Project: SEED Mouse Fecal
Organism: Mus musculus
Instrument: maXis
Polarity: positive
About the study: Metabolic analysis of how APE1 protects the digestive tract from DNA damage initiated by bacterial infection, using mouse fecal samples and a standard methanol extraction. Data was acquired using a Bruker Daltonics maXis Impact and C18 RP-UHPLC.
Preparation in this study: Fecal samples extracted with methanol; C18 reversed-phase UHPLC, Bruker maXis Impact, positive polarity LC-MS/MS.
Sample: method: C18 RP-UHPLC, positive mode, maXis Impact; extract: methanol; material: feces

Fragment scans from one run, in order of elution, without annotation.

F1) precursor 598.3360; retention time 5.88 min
```
162.0546;100
163.0578;10
190.0496;49
191.0528;6
208.0599;79
209.0632;9
245.1531;3
337.2513;3
355.2627;46
356.2655;13
```

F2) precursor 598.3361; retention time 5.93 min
```
162.0544;100
163.0574;10
190.0494;45
191.0524;5
208.0598;65
209.0627;8
245.1531;3
273.1841;2
337.2515;2
355.2623;47
356.2654;14
```

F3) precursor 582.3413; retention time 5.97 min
```
128.0495;3
146.0596;100
147.0631;10
162.0542;10
174.0545;57
175.0571;6
190.0491;3
192.0649;58
193.0685;6
208.0596;6
337.2492;2
355.2619;9
356.2654;3
```

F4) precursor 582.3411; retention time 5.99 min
```
109.0998;3
123.0414;4
128.0497;3
133.1021;2
137.0558;3
146.0596;100
147.0630;11
149.1335;4
161.1308;3
162.0542;89
163.0578;8
174.0546;62
175.0578;6
190.0488;30
191.0538;3
192.0648;58
193.0681;7
208.0595;39
209.0649;6
267.1216;4
355.2631;9
357.2789;6
```

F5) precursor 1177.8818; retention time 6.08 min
```
339.2671;11
340.2704;3
357.2780;100
358.2809;47
359.2841;6
375.2879;34
376.2914;9
393.2986;4
767.5791;6
768.5829;3
785.5895;27
786.5928;15
787.5965;4
```

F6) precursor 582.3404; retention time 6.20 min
```
128.0486;4
146.0594;100
147.0628;10
147.1160;2
159.1169;2
174.0544;61
175.0574;7
192.0648;78
193.0678;10
199.1472;3
213.1630;3
227.1422;2
227.1791;2
245.1532;5
247.1678;2
273.1843;2
337.2518;3
355.2620;64
356.2659;19
357.2713;2
```

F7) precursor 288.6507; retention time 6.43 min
```
79.0558;6
86.0998;8
95.0494;4
95.0855;5
104.1057;9
113.0591;6
119.0837;7
121.1001;5
125.0001;12
167.1062;5
184.0726;18
191.0661;4
209.0818;5
214.9381;15
218.0552;7
232.9520;5
233.0801;100
234.0851;11
237.9928;16
240.0982;5
252.9516;5
256.0040;17
```

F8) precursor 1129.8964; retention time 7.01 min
```
149.1317;3
163.1472;3
169.1213;3
177.1635;3
191.1791;2
195.1373;4
209.1523;3
223.1673;3
245.2253;3
249.1841;3
263.2000;3
323.2721;5
341.2823;15
342.2865;3
359.2931;100
360.2964;26
361.2997;4
```

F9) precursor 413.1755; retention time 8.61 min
```
119.0835;6
123.0405;26
123.0800;13
123.1147;9
137.0556;6
151.0744;100
152.0776;10
165.0877;7
177.0859;6
179.0667;12
181.0802;7
183.0593;6
191.1040;29
195.1004;8
209.0742;12
221.1115;13
223.0896;7
237.1053;8
251.0883;7
255.1191;11
281.0969;7
281.1349;7
```

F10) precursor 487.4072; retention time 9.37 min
```
97.0652;5
111.0796;3
121.0628;4
123.0411;12
137.0559;7
179.1038;5
181.0821;8
195.0978;5
197.0744;7
207.0946;4
209.0756;12
210.0797;3
211.0906;4
223.0919;7
235.1286;3
237.1049;4
255.1204;4
283.1129;4
297.1275;4
375.1970;3
485.3891;16
487.4061;100
```

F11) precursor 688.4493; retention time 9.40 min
```
123.0398;20
133.0853;9
137.0555;15
181.0815;15
195.1001;10
197.0764;17
209.0771;13
223.0602;17
225.0408;9
237.1077;12
251.1227;9
255.1168;16
267.1183;10
285.0058;15
295.1469;9
325.1553;10
329.1520;23
355.0639;29
356.0644;11
359.0237;20
371.0916;9
688.4454;100
```

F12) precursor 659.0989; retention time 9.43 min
```
99.0793;5
117.0896;5
123.0393;15
123.0781;8
137.0548;10
157.1193;5
179.1005;5
181.0810;8
183.0592;7
195.0966;9
197.0765;13
209.0735;9
223.0911;7
237.1066;7
255.1168;9
283.1104;5
329.1540;12
341.1505;6
385.1716;4
563.3647;5
657.4967;9
659.0945;100
```

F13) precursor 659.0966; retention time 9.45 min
```
123.0399;18
123.0782;6
137.0546;12
179.0629;8
181.0806;10
193.0792;6
195.0955;9
197.0763;9
209.0748;10
223.0914;8
235.1253;7
237.1060;8
255.1148;11
267.1171;6
283.1093;6
329.1501;16
341.1493;9
369.1828;7
385.1781;8
657.3677;6
657.4964;13
659.0928;100
```

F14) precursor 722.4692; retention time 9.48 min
```
89.0588;4
117.0891;4
123.0399;14
133.0840;6
137.0556;6
147.0992;4
177.1124;4
179.1014;4
181.0814;4
193.0786;5
197.0735;9
209.0772;4
211.0895;4
237.1053;4
251.1205;4
255.1170;7
271.1107;4
309.1282;4
329.1525;4
403.1850;5
719.4469;5
722.4659;100
```

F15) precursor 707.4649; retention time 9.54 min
```
115.0741;4
117.0889;6
123.0404;7
133.0842;5
137.0557;8
181.0814;6
193.0808;5
195.0974;4
197.0771;9
209.0759;5
211.0909;4
223.0920;4
237.1077;7
255.1176;6
295.1504;4
313.1603;4
329.1565;11
341.1538;4
385.1801;5
403.1895;7
705.5352;4
707.4615;100
```

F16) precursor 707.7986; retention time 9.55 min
```
89.0581;4
115.0736;4
117.0907;4
123.0400;9
123.0775;4
133.0864;4
137.0577;8
181.0819;9
193.0807;4
195.0969;7
197.0755;6
209.0785;4
211.0929;5
237.1069;4
253.1020;4
255.1173;6
271.1094;4
329.1543;9
385.1837;4
389.2359;4
403.1945;4
707.7964;100
```

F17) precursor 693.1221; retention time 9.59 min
```
123.0407;11
123.0802;6
137.0559;4
169.0821;3
177.1114;4
181.0804;8
193.0823;4
197.0764;13
209.0752;6
237.1070;5
255.1175;9
271.1135;4
329.1534;12
341.1494;3
385.1788;6
387.1931;5
389.2424;4
403.1932;3
447.2726;4
691.3727;3
691.4574;4
693.1207;100
```

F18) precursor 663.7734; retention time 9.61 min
```
123.0413;9
137.0545;5
179.0659;4
181.0830;6
183.0601;4
193.0826;5
195.0967;8
197.0766;8
209.0761;5
211.0928;4
235.1290;3
237.1091;4
255.1175;6
269.1341;3
313.1568;4
325.1572;4
329.1532;8
341.1557;4
343.1663;3
661.4359;4
661.5261;5
663.7686;100
```

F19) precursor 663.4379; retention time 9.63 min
```
115.0746;4
117.0879;3
123.0404;12
137.0558;7
181.0802;7
193.0829;4
195.0971;7
197.0772;8
209.0771;3
211.0924;6
223.0894;3
237.1079;4
251.1212;4
255.1170;4
329.1531;6
389.2437;3
447.2877;5
495.2588;4
660.5186;4
661.4230;3
661.5237;7
663.4340;100
```

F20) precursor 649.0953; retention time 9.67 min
```
123.0405;16
137.0555;6
181.0798;8
183.0615;4
193.0814;4
195.0967;6
197.0767;9
211.0909;3
237.1076;4
253.1383;3
255.1162;8
295.1487;3
313.1587;4
329.1528;11
341.1525;6
343.1656;4
387.1937;4
389.2463;4
647.3258;4
647.4389;4
647.5131;4
649.0922;100
```

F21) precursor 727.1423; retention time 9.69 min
```
89.0592;6
117.0902;5
123.0395;10
133.0844;9
137.0556;6
147.1002;5
177.1102;4
181.0835;6
195.0964;6
197.0767;6
209.0752;5
211.0914;5
223.0885;4
237.1059;4
253.1013;7
255.1174;4
293.1314;4
295.1455;5
329.1529;6
369.1788;4
725.4756;5
727.1407;100
```

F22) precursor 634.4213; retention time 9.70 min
```
117.0884;4
123.0405;12
137.0543;4
179.0650;3
181.0814;7
183.0592;4
193.0813;4
195.0950;3
197.0751;6
209.0771;4
211.0915;5
223.0913;4
237.1087;6
255.1182;8
271.1105;4
313.1588;4
329.1534;16
447.2836;4
631.4161;5
631.4633;4
631.5088;5
634.4175;100
```

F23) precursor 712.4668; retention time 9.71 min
```
89.0582;5
123.0401;11
123.0799;3
133.0845;4
137.0569;5
165.0499;4
177.0859;3
181.0820;5
193.0797;3
195.0962;6
197.0743;7
209.0737;3
211.0902;3
223.0935;3
237.1072;5
253.1025;4
271.1129;3
325.1582;3
329.1522;4
349.1946;3
397.1757;3
712.4654;100
```

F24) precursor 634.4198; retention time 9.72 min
```
123.0403;16
123.0782;8
123.1161;5
137.0557;12
179.0663;7
181.0828;9
183.0612;8
193.0812;8
197.0761;11
209.0768;8
237.1051;8
255.1193;8
295.1455;6
329.1529;21
330.1516;6
447.2837;5
571.4988;8
631.4057;9
631.5173;9
631.9010;6
632.5059;6
634.4173;100
```

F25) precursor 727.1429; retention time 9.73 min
```
89.0584;8
123.0409;9
133.0846;5
137.0550;4
177.1104;4
179.0655;3
181.0807;6
193.0826;6
197.0768;4
209.0765;5
223.0902;5
237.1088;4
251.1228;3
253.1011;6
255.1159;6
295.1500;4
311.1428;3
329.1525;5
685.4196;4
725.2301;4
725.4826;5
727.1409;100
```

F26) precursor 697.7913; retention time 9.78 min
```
117.0905;3
123.0402;9
137.0549;6
179.0646;2
181.0809;5
193.0820;4
195.0968;3
197.0760;6
209.0764;6
223.0896;3
237.1075;4
251.1217;3
255.1178;4
269.1299;4
271.1125;3
323.1425;3
329.1529;3
341.1520;3
369.1813;3
385.1762;3
695.4205;3
697.7889;100
```

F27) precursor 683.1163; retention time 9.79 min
```
117.0896;4
123.0398;10
137.0557;6
163.0723;2
175.1319;3
181.0809;5
183.0597;2
193.0811;5
195.0977;5
197.0754;6
209.0780;4
211.0910;3
223.0941;3
237.1068;5
253.1004;4
255.1175;3
267.1170;3
295.1465;3
309.1649;3
323.1409;3
329.1546;5
683.1142;100
```

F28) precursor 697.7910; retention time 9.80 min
```
123.0401;10
123.0786;6
137.0552;7
181.0809;6
193.0819;4
195.0974;4
197.0764;6
209.0744;6
211.0898;4
223.0908;4
237.1069;3
255.1172;6
329.1498;8
337.1566;4
339.1374;3
343.1664;3
367.1703;4
369.1807;3
381.1815;4
383.1996;4
695.3241;3
697.7900;100
```

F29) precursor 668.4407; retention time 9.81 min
```
117.0889;4
123.0407;9
137.0561;7
175.1309;4
179.0665;3
181.0797;7
193.0809;3
195.0970;4
197.0761;6
209.0763;3
221.1114;4
223.0907;3
237.1074;5
251.1220;3
255.1161;3
267.1193;3
295.1482;3
309.1612;3
329.1526;3
447.2849;3
665.3237;3
668.4383;100
```

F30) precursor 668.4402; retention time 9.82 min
```
117.0887;3
123.0402;9
123.0794;3
137.0553;5
181.0809;5
193.0814;4
195.0962;5
197.0741;6
209.0773;4
221.1128;3
223.0932;3
237.1059;5
251.1254;3
255.1169;5
271.1117;3
295.1490;3
311.1406;4
313.1559;4
325.1575;3
329.1526;4
369.1814;3
668.4380;100
```

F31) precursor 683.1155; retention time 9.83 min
```
117.0894;3
123.0396;9
137.0557;6
179.0651;5
181.0805;5
193.0814;3
195.0966;4
197.0758;6
209.0751;7
223.0888;4
237.1055;4
251.1221;4
255.1161;3
267.1152;3
279.1143;3
293.1290;2
313.1594;2
329.1504;3
369.1818;4
409.2604;2
681.3167;4
683.1128;100
```

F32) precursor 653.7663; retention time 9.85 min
```
117.0902;4
123.0395;14
137.0553;4
157.0845;3
179.1016;3
181.0794;6
193.0804;7
195.0979;5
197.0780;5
209.0752;5
211.0903;3
221.1106;3
223.0897;4
237.1054;5
253.1003;5
255.1181;4
295.1482;3
309.1609;3
325.1607;4
329.1519;7
447.2877;3
653.7633;100
```

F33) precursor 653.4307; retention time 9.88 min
```
117.0898;4
123.0398;8
123.0771;3
137.0552;3
179.0645;3
181.0806;6
183.0597;4
195.0952;5
197.0750;5
209.0760;4
223.0911;3
237.1071;4
255.1184;5
267.1174;4
295.1463;3
307.1469;2
325.1546;2
329.1566;5
349.1937;3
351.1721;2
447.2792;3
653.4271;100
```

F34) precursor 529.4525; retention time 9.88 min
```
123.0395;16
123.0781;5
137.0549;7
138.0622;5
165.0849;4
179.0655;4
179.1039;4
181.0812;8
193.0796;7
195.0948;6
197.0742;7
207.0938;3
209.0751;6
211.0905;6
237.1083;4
253.1026;4
255.1169;5
267.1160;5
271.1110;4
527.3776;6
527.4344;18
529.4509;100
```

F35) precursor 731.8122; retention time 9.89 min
```
89.0591;3
99.0793;3
123.0405;6
133.0842;3
137.0567;3
177.1112;2
179.0637;3
181.0803;4
191.1255;3
195.0948;3
197.0752;6
209.0734;3
211.0917;3
223.0902;3
237.1058;4
255.1161;5
271.1117;2
329.1524;6
369.1851;3
385.1751;3
387.1920;3
731.8099;100
```

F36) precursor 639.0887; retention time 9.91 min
```
123.0392;10
123.0775;3
137.0550;5
179.0686;3
181.0813;6
193.0799;4
195.0959;4
197.0759;4
209.0759;5
223.0932;3
235.1240;3
251.1205;3
255.1131;4
295.1092;3
295.1491;4
311.1436;3
329.1525;5
335.2136;3
505.3263;3
637.2964;4
637.3420;3
639.0869;100
```

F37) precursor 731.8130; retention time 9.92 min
```
117.0887;3
123.0395;7
123.0783;2
133.0834;3
137.0560;4
177.1087;2
181.0813;3
195.0968;2
197.0757;5
209.0757;3
237.1064;4
255.1150;4
267.1162;2
295.1505;2
345.1479;3
369.1849;2
387.1936;3
415.1863;3
621.3945;2
729.4009;2
729.5507;3
731.8100;100
```

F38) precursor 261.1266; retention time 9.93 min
```
97.0628;5
121.1011;6
123.0764;7
259.1093;12
261.1271;100
```

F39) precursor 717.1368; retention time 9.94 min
```
89.0589;2
117.0889;3
123.0401;6
137.0561;4
177.1103;2
193.0813;3
195.0982;4
197.0762;4
209.0754;3
211.0888;3
255.1158;3
271.1095;2
329.1505;3
341.1476;3
385.1783;3
669.3927;5
670.3970;5
702.3957;5
715.4407;3
715.5337;3
715.5631;3
717.1345;100
```

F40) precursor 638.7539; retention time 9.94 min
```
123.0397;15
123.0782;5
137.0552;8
181.0809;8
193.0803;6
195.0960;8
197.0741;8
209.0758;10
211.0893;6
223.0904;6
235.1290;4
237.1095;6
255.1156;6
267.1148;5
295.1495;6
311.1421;5
313.1579;5
323.1421;8
325.1566;5
329.1529;9
335.2100;4
638.7521;100
```

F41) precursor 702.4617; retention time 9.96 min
```
99.0782;3
117.0891;3
123.0396;8
123.0785;3
137.0547;4
179.1018;3
181.0802;4
183.0589;3
193.0802;3
195.0958;4
197.0760;4
209.0745;6
211.0911;3
223.0892;3
237.1063;3
255.1159;6
329.1509;5
341.1523;3
387.1905;2
447.2891;3
700.5421;3
702.4584;100
```

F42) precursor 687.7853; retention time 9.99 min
```
123.0398;7
137.0559;4
179.0636;2
181.0809;5
193.0812;5
195.0924;3
197.0760;6
209.0752;5
211.0903;4
223.0886;3
237.1047;4
255.1163;5
295.1470;3
329.1528;4
369.1801;3
385.1749;4
387.1911;3
505.3211;3
685.4265;6
685.5295;4
685.5674;6
687.7822;100
```

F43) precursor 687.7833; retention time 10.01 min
```
117.0886;2
123.0402;6
137.0549;5
165.0494;2
179.0639;3
181.0807;5
193.0806;3
195.0950;3
197.0744;6
209.0752;2
221.1111;3
237.1060;3
255.1149;4
267.1154;2
295.1438;2
311.1405;2
325.1578;3
329.1513;5
385.1753;2
685.4225;3
685.5590;6
687.7828;100
```

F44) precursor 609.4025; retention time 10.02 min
```
123.0391;10
137.0545;7
179.0623;4
181.0802;5
193.0801;3
195.0968;3
197.0752;4
209.0755;6
211.0882;3
221.1104;3
237.1057;4
251.1206;3
255.1161;5
307.1428;3
309.1578;3
329.1483;3
351.1721;3
389.2436;3
409.2600;3
447.2844;3
607.2809;4
609.4006;100
```

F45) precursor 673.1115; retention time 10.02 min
```
117.0905;3
123.0389;8
137.0551;4
157.1192;3
175.1291;3
181.0806;9
195.0961;6
197.0738;4
209.0757;3
223.0939;3
237.1068;5
253.1002;3
253.1361;3
267.1165;4
311.1413;3
329.1516;7
367.1676;3
447.2833;3
671.3477;3
671.4262;6
671.5451;7
673.1066;100
```

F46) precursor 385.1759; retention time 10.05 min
```
121.0599;21
123.0397;49
123.0791;21
133.0986;11
137.0528;27
165.0457;14
177.0855;12
179.0653;18
179.1024;17
181.0807;34
183.0585;50
193.0820;16
195.0953;12
197.0753;24
221.1136;13
223.0916;14
237.1043;15
251.1238;11
253.0983;11
255.1141;100
383.1978;15
385.1724;16
```

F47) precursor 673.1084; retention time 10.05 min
```
123.0396;6
137.0555;5
181.0803;3
193.0786;3
195.0942;3
197.0733;4
209.0742;2
211.0908;2
223.0889;3
253.1364;2
255.1162;4
295.1443;2
311.1405;2
313.1561;4
329.1533;4
341.1446;2
369.1810;3
389.2472;2
671.3636;2
671.4194;2
671.5477;4
673.1068;100
```

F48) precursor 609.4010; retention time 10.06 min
```
123.0381;9
123.0780;3
123.1140;3
137.0531;7
179.0648;3
181.0802;5
183.0576;3
193.0778;3
195.0965;5
197.0760;5
209.0749;4
211.0916;3
221.1074;3
237.1068;5
253.0969;3
255.1172;3
267.1145;3
309.1619;3
311.1406;3
323.1354;3
329.1512;5
609.3992;100
```

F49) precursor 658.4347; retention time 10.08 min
```
123.0398;6
137.0538;5
181.0791;5
183.0589;3
193.0799;3
195.0948;3
197.0734;3
209.0738;4
223.0897;3
237.1043;4
251.1215;4
253.1019;3
255.1149;6
267.1150;3
295.1432;3
313.1557;4
323.1400;3
329.1510;4
341.1506;4
655.5432;4
656.5552;3
658.4324;100
```

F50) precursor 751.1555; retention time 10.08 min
```
89.0569;2
117.0893;3
123.0393;3
133.0844;4
159.1355;1
181.0813;3
193.0795;2
197.0759;3
209.0743;3
211.0911;2
213.1055;2
223.0909;2
237.1062;2
255.1185;2
271.1087;2
283.1100;1
295.1462;2
329.1501;3
385.1766;2
403.1835;2
749.3658;2
751.1545;100
```

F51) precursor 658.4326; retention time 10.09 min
```
117.0886;2
123.0397;8
137.0552;5
179.0654;3
181.0813;3
193.0790;4
195.0965;5
197.0733;5
209.0742;6
211.0886;3
221.1080;3
223.0899;4
237.1057;4
255.1160;6
295.1474;3
313.1547;3
329.1501;6
341.1514;4
369.1815;3
655.5491;5
656.5499;3
658.4304;100
```

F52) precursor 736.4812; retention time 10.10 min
```
115.0743;2
117.0887;2
123.0400;4
133.0829;4
137.0551;4
175.1301;2
177.1110;2
179.0999;2
181.0808;3
193.0798;2
195.0945;2
197.0744;3
211.0883;2
223.0901;2
237.1053;2
255.1132;2
295.1465;2
329.1481;2
399.1936;2
403.1884;2
447.2834;3
736.4782;100
```

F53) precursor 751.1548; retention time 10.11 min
```
89.0585;4
123.0386;5
133.0829;4
137.0566;3
147.0976;3
177.1078;3
179.0646;2
181.0801;4
193.0804;3
195.0965;3
197.0738;4
209.0738;3
213.1062;3
255.1166;3
267.1113;2
329.1536;2
387.1939;3
389.2473;3
403.1907;2
415.1880;2
447.2861;2
751.1531;100
```

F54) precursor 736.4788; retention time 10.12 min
```
89.0587;2
99.0781;2
123.0386;5
137.0549;2
175.1281;2
179.0628;2
181.0809;2
186.1189;2
197.0731;4
209.0733;2
211.0889;2
237.1044;2
255.1132;4
271.1101;2
329.1482;2
341.1490;2
389.2367;2
415.1886;2
447.2830;2
512.3190;2
733.5628;2
736.4776;100
```

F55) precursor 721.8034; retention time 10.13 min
```
115.0724;2
123.0387;5
133.0835;3
137.0551;2
175.1269;2
181.0790;2
195.0948;4
197.0741;4
209.0742;3
211.0887;2
237.1030;3
255.1137;4
267.1128;2
329.1529;3
351.1714;2
381.1783;2
387.1874;2
403.1831;2
718.9505;2
719.2014;3
719.4574;2
721.8017;100
```

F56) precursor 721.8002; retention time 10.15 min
```
89.0572;2
117.0887;2
123.0391;5
133.0826;2
137.0547;2
181.0792;2
186.1177;1
193.0799;2
195.0932;2
197.0736;2
211.0883;2
237.1036;2
253.0997;1
255.1129;3
295.1435;1
329.1476;2
341.1477;2
387.1928;1
401.1633;2
403.1840;2
719.4641;1
721.7990;100
```

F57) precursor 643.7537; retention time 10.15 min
```
123.0389;7
137.0532;7
179.1009;3
181.0785;6
193.0780;4
195.0931;3
197.0733;4
207.0924;3
209.0750;4
211.0850;3
255.1130;6
267.1121;3
295.1432;3
313.1547;3
323.1368;3
325.1528;3
329.1479;7
337.1505;3
341.1473;4
447.2795;3
641.4996;4
643.7523;100
```

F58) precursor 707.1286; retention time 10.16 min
```
117.0872;2
123.0389;6
133.0822;3
137.0534;3
153.0507;2
175.1287;2
181.0794;3
193.0809;2
195.0937;3
197.0745;4
209.0738;3
255.1116;3
295.1436;2
329.1514;4
345.1432;2
385.1740;3
387.1897;3
389.2370;2
403.1839;2
505.3208;2
705.3511;2
707.1238;100
```

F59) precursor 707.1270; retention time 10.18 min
```
87.0419;1
99.0785;2
117.0882;2
123.0389;5
133.0841;2
137.0540;2
175.1297;2
179.0647;1
181.0800;2
193.0787;1
195.0949;3
197.0733;4
209.0728;2
211.0894;2
221.1099;1
223.0876;1
237.1037;2
255.1145;3
329.1488;3
385.1753;2
705.3393;1
707.1262;100
```

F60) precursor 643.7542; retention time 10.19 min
```
123.0388;11
123.0780;3
137.0534;12
181.0799;8
183.0586;3
193.0791;5
195.0950;3
197.0733;8
209.0745;5
211.0879;3
223.0903;3
237.1032;4
251.0806;3
253.1364;3
255.1140;6
311.1357;3
313.1567;3
329.1497;10
341.1500;4
641.4730;3
641.5140;3
643.7534;100
```

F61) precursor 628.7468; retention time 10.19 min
```
123.0390;8
137.0539;2
181.0798;6
193.0771;3
195.0948;5
197.0732;3
209.0735;3
235.1250;2
237.1023;2
253.0985;2
255.1147;3
267.1150;3
269.1286;2
311.1413;3
325.1532;3
329.1482;6
380.2354;2
447.2811;2
505.3212;3
563.3656;2
621.3998;2
628.7441;100
```

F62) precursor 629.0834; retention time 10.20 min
```
117.0897;2
123.0384;7
137.0554;4
181.0802;4
193.0789;3
195.0958;4
197.0756;5
237.1048;2
255.1157;3
295.1487;2
311.1412;2
313.1573;2
325.1544;3
329.1527;6
389.2428;2
447.2889;3
467.3013;2
563.3647;2
571.4941;2
621.4138;3
627.5209;7
629.0823;100
```

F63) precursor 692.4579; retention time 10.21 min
```
123.0394;6
133.0836;2
137.0548;3
181.0809;4
183.0596;2
186.1196;2
195.0966;2
197.0754;3
209.0740;3
237.1062;2
253.1013;2
255.1179;2
311.1407;2
329.1523;5
385.1779;2
387.1946;2
389.2443;2
391.2353;2
405.2400;2
563.3608;2
689.3590;1
692.4550;100
```
